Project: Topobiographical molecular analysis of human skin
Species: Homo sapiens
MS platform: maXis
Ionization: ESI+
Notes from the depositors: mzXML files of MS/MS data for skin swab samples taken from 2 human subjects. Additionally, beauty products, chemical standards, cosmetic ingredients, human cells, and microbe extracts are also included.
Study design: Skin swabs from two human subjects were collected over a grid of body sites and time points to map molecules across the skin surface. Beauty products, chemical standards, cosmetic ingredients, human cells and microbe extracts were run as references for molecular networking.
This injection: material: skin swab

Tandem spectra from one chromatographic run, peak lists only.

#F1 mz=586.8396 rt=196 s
mass, INTENSITY
113.064, 19
121.095, 17
133.087, 24
155.068, 17
177.111, 29
213.055, 17
217.098, 28
222.037, 19
261.125, 24
283.134, 27
295.135, 19
344.104, 23
387.130, 18
393.209, 29
395.218, 17
484.129, 18
565.264, 22
567.327, 29
575.840, 44
576.350, 31
578.316, 57
578.815, 42
579.141, 19
579.325, 25
584.276, 17
584.358, 50
584.864, 40
586.838, 100

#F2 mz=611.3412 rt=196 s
mass, INTENSITY
125.097, 18
181.054, 17
195.068, 19
207.062, 18
221.140, 22
249.150, 18
272.150, 17
324.147, 18
343.109, 18
349.127, 18
365.131, 52
365.226, 17
372.159, 18
383.057, 17
391.103, 18
391.658, 18
441.197, 18
495.154, 19
526.271, 17
530.712, 18
547.291, 17
600.338, 48
600.841, 55
601.337, 18
604.816, 18
608.324, 41
608.847, 100
609.349, 85

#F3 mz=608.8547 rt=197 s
mass, INTENSITY
127.115, 20
129.102, 20
133.087, 32
157.081, 20
210.057, 19
215.141, 20
240.171, 23
279.121, 23
284.153, 21
303.181, 23
305.159, 32
336.133, 21
339.154, 31
349.180, 31
389.253, 20
519.151, 21
523.245, 26
536.310, 20
571.112, 20
597.855, 74
598.357, 63
598.858, 37
599.358, 24
600.336, 81
600.841, 49
601.345, 20
606.369, 100
606.869, 58

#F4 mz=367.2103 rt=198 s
mass, INTENSITY
107.047, 9
120.071, 12
121.057, 11
141.118, 8
154.948, 9
164.077, 9
175.999, 8
195.104, 9
207.056, 10
207.136, 8
243.097, 8
249.146, 8
250.128, 8
251.127, 26
265.112, 9
277.109, 8
283.152, 9
291.158, 9
293.142, 8
294.207, 8
310.175, 9
323.149, 9
346.087, 8
349.097, 12
349.208, 9
365.133, 72
365.188, 17
367.207, 100

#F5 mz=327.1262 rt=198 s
mass, INTENSITY
103.079, 7
109.065, 7
115.054, 8
142.074, 6
165.070, 13
168.057, 8
176.122, 6
181.065, 10
183.080, 11
194.073, 8
199.074, 20
202.076, 9
211.074, 33
227.073, 6
241.091, 7
245.096, 6
247.076, 9
249.090, 17
263.107, 12
273.087, 8
279.101, 19
281.117, 45
285.277, 23
291.103, 56
292.103, 20
303.291, 6
309.112, 100
310.115, 27

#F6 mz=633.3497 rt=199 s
mass, INTENSITY
151.097, 9
189.132, 8
211.072, 8
229.110, 10
243.119, 10
246.073, 8
253.083, 8
294.136, 9
300.099, 9
305.139, 8
309.120, 8
309.187, 8
311.150, 8
323.196, 8
326.162, 8
338.111, 11
361.157, 8
385.088, 11
453.261, 15
495.659, 9
523.655, 8
622.335, 38
629.887, 9
630.339, 8
630.863, 49
631.304, 16
631.365, 22
633.347, 100

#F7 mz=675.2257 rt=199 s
mass, INTENSITY
97.066, 10
107.086, 8
135.081, 7
141.092, 8
159.092, 8
177.100, 7
281.111, 10
285.112, 7
309.015, 8
331.013, 9
349.105, 100
350.109, 9
351.170, 17
351.225, 7
365.136, 14
367.118, 8
367.207, 10
374.737, 7
380.037, 11
402.110, 7
405.914, 7
439.112, 7
460.493, 7
542.502, 7
600.195, 7
611.322, 7
615.305, 7
673.326, 7

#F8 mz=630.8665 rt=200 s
mass, INTENSITY
95.050, 54
127.081, 34
133.087, 56
156.069, 51
175.085, 36
179.128, 39
217.106, 87
221.093, 43
261.129, 34
283.153, 49
310.122, 34
313.149, 39
321.158, 34
327.195, 54
335.184, 41
349.179, 59
352.176, 36
481.262, 49
526.290, 36
611.351, 49
619.859, 91
620.365, 59
620.862, 59
622.351, 56
622.477, 37
622.860, 71
628.384, 100
628.887, 50

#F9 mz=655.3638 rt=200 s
mass, INTENSITY
133.088, 12
243.063, 9
268.105, 10
274.148, 9
315.949, 9
327.129, 9
339.180, 9
391.178, 12
465.318, 11
481.249, 9
485.176, 11
503.716, 9
523.100, 9
566.692, 9
581.325, 9
585.190, 9
593.235, 13
611.459, 10
642.897, 10
644.356, 25
644.867, 17
645.360, 15
650.789, 9
652.348, 21
652.875, 63
653.207, 11
653.373, 49
655.354, 100

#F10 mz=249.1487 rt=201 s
mass, INTENSITY
105.030, 7
110.061, 8
111.050, 8
128.065, 7
133.108, 9
133.972, 7
135.117, 5
163.129, 7
164.031, 7
167.042, 8
171.106, 8
177.092, 10
181.128, 7
188.152, 7
191.062, 9
191.101, 6
195.084, 7
201.044, 7
209.068, 7
210.062, 7
217.117, 9
220.090, 7
232.080, 5
247.136, 13
249.147, 100

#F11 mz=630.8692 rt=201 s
mass, INTENSITY
91.045, 27
113.064, 24
123.081, 26
125.063, 28
133.085, 100
155.067, 36
166.093, 25
177.111, 68
199.099, 25
291.160, 25
305.163, 37
349.185, 32
457.268, 25
481.267, 57
504.202, 26
525.289, 34
569.306, 27
592.330, 29
609.314, 33
615.236, 26
619.855, 55
620.372, 39
621.375, 28
622.853, 26
625.307, 25
628.383, 87
628.882, 56
629.301, 41

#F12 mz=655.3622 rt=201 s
mass, INTENSITY
144.079, 7
156.071, 7
195.023, 7
196.055, 8
221.140, 9
222.137, 7
233.115, 7
297.123, 8
331.161, 8
349.184, 10
393.203, 11
399.093, 7
415.147, 7
417.167, 7
435.196, 7
437.244, 10
540.332, 7
566.598, 7
591.302, 9
612.359, 8
614.274, 8
644.356, 20
644.859, 13
651.899, 8
652.346, 13
652.873, 46
653.372, 29
655.353, 100

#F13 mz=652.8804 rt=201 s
mass, INTENSITY
113.064, 27
133.085, 43
134.094, 30
135.072, 32
175.094, 43
183.061, 30
199.105, 27
201.126, 31
205.041, 35
214.052, 29
305.155, 46
331.172, 29
335.190, 29
349.182, 40
375.217, 46
461.205, 29
481.264, 49
501.652, 31
517.167, 32
541.201, 30
594.028, 45
633.204, 34
641.875, 79
644.360, 53
644.865, 78
650.391, 49
650.897, 100
651.335, 46

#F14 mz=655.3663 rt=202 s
mass, INTENSITY
177.112, 12
207.059, 13
265.141, 13
280.165, 13
293.107, 15
349.156, 14
351.176, 13
366.150, 16
426.250, 14
437.235, 15
463.235, 12
481.251, 13
556.295, 13
580.325, 18
603.244, 14
604.732, 14
609.309, 13
619.222, 12
631.866, 13
644.353, 18
644.864, 41
645.372, 30
651.906, 12
652.188, 13
652.335, 19
652.871, 100
653.229, 14
653.373, 86

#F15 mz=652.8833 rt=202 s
mass, INTENSITY
112.045, 17
125.061, 22
128.928, 19
133.084, 23
137.056, 18
165.072, 18
177.114, 29
179.127, 18
221.128, 30
261.136, 24
263.105, 17
335.177, 21
338.202, 26
351.175, 27
393.198, 26
416.229, 18
481.264, 21
524.136, 17
525.279, 24
607.645, 21
634.383, 21
641.885, 31
642.393, 34
644.355, 100
645.360, 29
650.392, 77
650.630, 21
650.898, 68

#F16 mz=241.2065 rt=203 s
mass, INTENSITY
93.071, 6
96.089, 7
97.062, 6
107.097, 7
121.100, 9
123.116, 10
124.124, 6
141.090, 7
163.076, 11
163.846, 6
165.092, 10
173.134, 9
177.977, 6
191.146, 7
197.105, 6
201.113, 17
207.139, 15
209.147, 12
219.093, 6
221.113, 8
223.167, 10
224.213, 6
225.103, 9
230.129, 7
239.059, 6
239.123, 9
239.235, 9
241.203, 100

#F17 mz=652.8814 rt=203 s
mass, INTENSITY
133.083, 41
135.077, 12
137.059, 12
158.110, 11
199.092, 14
201.125, 12
323.185, 19
349.186, 13
351.215, 15
393.214, 16
437.239, 18
438.233, 17
471.160, 16
481.277, 15
492.971, 13
633.364, 15
641.881, 31
642.373, 20
644.358, 21
644.861, 32
645.353, 17
649.317, 13
650.398, 31
650.508, 13
650.897, 24
651.034, 14
651.243, 12
652.873, 100

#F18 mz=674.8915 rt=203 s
mass, INTENSITY
113.059, 11
133.085, 22
155.070, 10
177.112, 8
181.048, 18
182.052, 10
205.127, 7
207.142, 8
282.112, 8
305.162, 10
335.178, 16
343.106, 16
343.204, 8
351.210, 10
365.141, 10
377.204, 8
393.215, 10
407.201, 10
437.228, 12
438.254, 10
655.389, 12
663.899, 10
664.410, 11
664.635, 10
666.868, 10
672.412, 44
672.912, 27
674.886, 100

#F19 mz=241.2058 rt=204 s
mass, INTENSITY
101.059, 8
102.997, 7
109.064, 8
109.097, 8
110.071, 7
115.041, 7
119.087, 7
124.074, 7
133.106, 7
139.104, 6
140.142, 6
157.099, 8
161.104, 8
193.068, 7
200.090, 9
200.889, 6
201.115, 18
204.126, 7
205.120, 8
205.202, 7
207.108, 6
218.996, 6
219.202, 7
225.149, 9
229.093, 7
233.152, 7
239.167, 7
241.205, 100

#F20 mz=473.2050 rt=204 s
mass, INTENSITY
116.968, 7
121.067, 8
166.090, 7
172.117, 9
181.137, 8
187.033, 7
220.168, 7
221.146, 9
233.071, 13
236.130, 7
239.060, 7
249.079, 8
254.141, 7
261.106, 7
263.122, 8
281.248, 8
299.128, 7
305.096, 9
332.070, 7
367.128, 7
402.233, 7
412.276, 7
418.235, 7
419.338, 7
421.801, 8
452.951, 8
470.258, 7
473.201, 100

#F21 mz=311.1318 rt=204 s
mass, INTENSITY
97.062, 8
121.030, 7
121.045, 7
123.083, 8
125.994, 7
127.052, 8
128.060, 11
151.114, 16
154.076, 9
165.070, 11
168.057, 13
177.071, 8
179.082, 9
180.078, 9
208.105, 8
211.075, 100
212.075, 13
215.205, 8
219.084, 8
236.130, 8
241.090, 9
254.087, 8
264.155, 8
275.100, 11
293.116, 25
294.116, 11
309.170, 20
311.128, 10

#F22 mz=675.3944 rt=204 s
mass, INTENSITY
133.087, 11
137.059, 9
144.076, 13
155.114, 7
181.050, 21
182.051, 10
239.152, 8
287.150, 8
313.094, 13
331.155, 9
343.103, 26
349.177, 11
379.187, 11
393.206, 13
481.264, 11
483.255, 8
542.793, 8
653.600, 8
663.891, 17
664.395, 12
666.371, 13
666.879, 12
667.393, 11
672.406, 31
672.907, 25
673.238, 8
673.419, 23
675.387, 100

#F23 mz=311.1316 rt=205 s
mass, INTENSITY
105.033, 6
116.066, 5
127.074, 10
127.112, 9
128.068, 7
129.088, 6
139.054, 5
149.131, 6
155.082, 5
165.067, 5
168.062, 6
169.065, 6
187.112, 7
200.075, 6
211.076, 100
212.077, 16
213.163, 6
219.140, 5
221.069, 6
231.082, 5
232.083, 5
251.110, 6
253.086, 17
271.257, 9
279.158, 5
293.118, 31
294.118, 12
309.162, 7

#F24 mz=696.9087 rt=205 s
mass, INTENSITY
133.085, 22
149.090, 8
183.106, 8
227.084, 8
261.124, 12
262.052, 8
287.145, 10
298.166, 8
312.176, 8
323.149, 15
349.184, 10
391.190, 10
393.214, 11
420.259, 8
437.229, 12
463.223, 8
481.274, 9
600.078, 9
602.291, 8
677.390, 8
685.912, 31
686.407, 15
688.881, 16
693.238, 9
694.422, 40
694.925, 54
695.163, 8
696.899, 100

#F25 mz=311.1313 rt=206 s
mass, INTENSITY
107.050, 4
121.041, 5
125.098, 4
129.075, 4
131.053, 5
140.061, 6
143.107, 4
147.055, 5
153.070, 4
155.062, 6
155.085, 4
155.108, 8
165.070, 8
183.082, 6
211.076, 100
212.078, 20
213.084, 6
253.083, 11
253.124, 4
275.107, 7
277.092, 4
291.129, 7
293.117, 39
293.187, 4
294.119, 16
309.126, 4
309.156, 4
311.135, 4

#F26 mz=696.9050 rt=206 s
mass, INTENSITY
133.086, 30
134.089, 8
135.077, 8
177.110, 9
179.098, 8
239.152, 9
243.128, 9
259.080, 10
305.160, 8
327.197, 11
331.173, 9
333.129, 8
340.081, 8
349.185, 8
367.166, 9
473.277, 11
525.291, 11
640.366, 8
674.353, 10
677.418, 9
685.915, 12
686.406, 14
686.897, 13
688.384, 14
694.424, 52
694.919, 36
695.237, 12
696.898, 100

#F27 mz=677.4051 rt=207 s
mass, INTENSITY
109.068, 19
133.086, 25
137.061, 22
151.038, 100
153.051, 21
182.054, 32
197.164, 26
199.061, 19
276.150, 20
307.196, 20
313.090, 59
314.093, 41
327.154, 25
337.100, 42
343.099, 30
344.101, 26
365.133, 30
437.243, 30
463.263, 22
465.163, 19
481.264, 21
503.283, 23
527.364, 19
598.073, 19
629.864, 20
674.876, 45
675.391, 49
675.900, 28

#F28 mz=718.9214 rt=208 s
mass, INTENSITY
133.085, 31
134.092, 8
181.047, 13
217.104, 9
261.124, 9
305.147, 9
331.177, 8
343.107, 15
371.153, 8
376.089, 7
378.256, 8
393.203, 10
438.235, 9
481.266, 10
555.334, 8
569.319, 17
591.290, 9
691.896, 8
707.908, 8
708.442, 11
708.913, 11
710.403, 13
710.890, 12
711.398, 11
716.439, 42
716.618, 8
716.939, 23
718.913, 100

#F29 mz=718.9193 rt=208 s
mass, INTENSITY
133.082, 6
155.071, 8
177.113, 8
181.050, 11
221.138, 6
305.165, 6
307.169, 7
331.151, 8
343.101, 12
357.128, 7
393.201, 7
415.249, 8
437.228, 9
481.264, 8
482.273, 8
525.281, 7
533.165, 7
545.293, 6
701.378, 6
707.922, 7
708.419, 21
708.918, 9
710.406, 13
710.895, 12
711.421, 8
716.436, 50
716.936, 60
718.915, 100

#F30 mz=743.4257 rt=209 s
mass, INTENSITY
93.073, 12
129.102, 12
133.085, 20
155.077, 12
156.089, 12
184.116, 13
198.031, 12
219.055, 12
225.167, 12
227.144, 12
233.112, 12
330.167, 15
362.216, 14
437.240, 18
480.236, 13
491.758, 12
590.319, 12
594.660, 13
635.320, 14
639.381, 13
697.366, 15
732.922, 15
739.258, 14
739.453, 17
740.366, 18
740.404, 36
740.922, 100
741.428, 72
